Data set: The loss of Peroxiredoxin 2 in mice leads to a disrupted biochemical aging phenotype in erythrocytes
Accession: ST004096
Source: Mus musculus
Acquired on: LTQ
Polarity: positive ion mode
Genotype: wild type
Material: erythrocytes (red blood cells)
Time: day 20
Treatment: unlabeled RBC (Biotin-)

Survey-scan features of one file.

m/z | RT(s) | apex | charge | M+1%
304.7 | 68 | 6.0e5 | 1 | 13
338.1 | 68 | 3.2e5 | 1 | 12
150.1 | 69 | 4.9e5 | - | -
308.1 | 70 | 1.2e7 | 1 | 12
614.8 | 70 | 8.7e5 | 1 | 19
921.7 | 70 | 1.9e5 | - | -
123.1 | 70 | 1.9e6 | 1 | 8
292.2 | 70 | 7.0e4 | 1 | 15
137.1 | 70 | 4.4e5 | 1 | 8
443.6 | 70 | 6.6e4 | 1 | 22
664.0 | 74 | 6.4e5 | 1 | 28
262.1 | 75 | 2.5e5 | 1 | 15
202.2 | 76 | 2.1e5 | 1 | 16
124.1 | 78 | 1.0e6 | 1 | 5
129.1 | 78 | 9.1e4 | - | -
360.2 | 78 | 6.5e4 | 1 | 11
107.1 | 79 | 6.2e5 | 1 | 5
138.9 | 79 | 3.4e5 | 1 | 6
290.1 | 79 | 9.8e4 | 1 | 16
130.1 | 79 | 1.4e5 | 1 | 15
147.0 | 79 | 8.3e4 | - | -
370.9 | 81 | 1.1e5 | 1 | 21
307.2 | 81 | 1.3e7 | 1 | 13
186.1 | 81 | 9.2e6 | 1 | 10
613.2 | 81 | 5.4e6 | 1 | 26
185.2 | 81 | 4.6e5 | - | -
182.2 | 81 | 8.9e4 | - | -
218.1 | 85 | 5.7e5 | 1 | 12
132.1 | 88 | 1.9e5 | - | -
138.2 | 90 | 8.4e4 | - | -
135.1 | 90 | 3.4e7 | 1 | 7
268.9 | 90 | 9.3e5 | 1 | 11
268.2 | 91 | 2.4e5 | - | -
132.2 | 91 | 3.8e5 | 1 | 18
126.1 | 93 | 8.3e4 | - | -
169.1 | 97 | 1.0e5 | - | -
182.1 | 99 | 9.3e4 | - | -
168.1 | 100 | 8.7e4 | - | -
100.2 | 100 | 7.0e4 | - | -
174.1 | 111 | 2.1e7 | 1 | 9
